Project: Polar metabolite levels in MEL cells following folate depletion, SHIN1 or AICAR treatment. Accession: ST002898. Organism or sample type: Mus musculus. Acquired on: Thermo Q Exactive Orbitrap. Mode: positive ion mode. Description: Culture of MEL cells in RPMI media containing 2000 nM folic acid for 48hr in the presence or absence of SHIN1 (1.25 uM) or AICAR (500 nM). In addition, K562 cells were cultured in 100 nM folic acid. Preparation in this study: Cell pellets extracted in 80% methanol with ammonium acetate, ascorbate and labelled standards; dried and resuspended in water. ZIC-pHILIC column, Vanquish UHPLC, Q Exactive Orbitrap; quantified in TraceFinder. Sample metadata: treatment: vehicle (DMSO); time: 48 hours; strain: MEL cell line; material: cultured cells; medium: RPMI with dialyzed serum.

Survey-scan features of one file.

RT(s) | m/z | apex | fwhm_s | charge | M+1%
208 | 95.061 | 4.1e6 | 6 | - | -
208 | 173.042 | 3.0e6 | 17 | - | -
208 | 119.034 | 2.8e6 | 13 | - | -
208 | 588.139 | 2.4e6 | 14 | - | -
208 | 255.034 | 2.2e6 | 14 | - | -
208 | 203.067 | 2.2e6 | 14 | - | -
208 | 290.093 | 2.2e6 | 11 | - | -
208 | 168.087 | 2.1e6 | 13 | - | -
208 | 484.165 | 1.0e7 | 13 | 1 | 19
208 | 291.088 | 9.1e6 | 14 | 1 | 11
208 | 277.073 | 4.6e6 | 13 | 1 | 11
208 | 331.081 | 3.6e6 | 15 | - | -
208 | 431.102 | 2.1e6 | 14 | - | -
209 | 219.098 | 5.4e6 | 20 | 1 | 9
212 | 343.131 | 3.3e7 | 13 | 1 | 12
212 | 342.134 | 8.2e6 | 11 | - | -
212 | 207.074 | 5.1e6 | 19 | - | -
214 | 185.092 | 2.1e8 | 17 | 1 | 9
214 | 167.082 | 9.4e6 | 19 | - | -
214 | 127.087 | 7.7e6 | 23 | - | -
214 | 222.097 | 6.4e6 | 19 | 1 | 12
215 | 188.056 | 8.4e6 | 16 | 1 | 8
215 | 354.120 | 4.8e6 | 10 | 1 | 13
215 | 149.071 | 3.4e6 | 16 | - | -
215 | 150.077 | 2.1e6 | 11 | - | -
217 | 95.061 | 2.7e7 | 7 | - | -
217 | 169.061 | 7.0e6 | 17 | - | -
218 | 271.110 | 2.4e7 | 11 | 1 | 10
218 | 270.113 | 5.7e6 | 11 | - | -
218 | 299.105 | 2.1e6 | 9 | 1 | 11
219 | 113.071 | 1.2e9 | 9 | 1 | 0
219 | 287.057 | 2.7e6 | 13 | - | -
221 | 114.074 | 7.0e7 | 16 | 1 | 3
222 | 113.077 | 2.9e6 | 16 | - | -
224 | 114.068 | 9.1e6 | 16 | 1 | 8
224 | 113.076 | 7.3e6 | 14 | - | -
224 | 113.075 | 6.8e6 | 14 | - | -
225 | 113.039 | 3.0e6 | 16 | - | -
227 | 118.123 | 9.9e6 | 14 | - | -
227 | 170.081 | 4.5e6 | 14 | 1 | 9
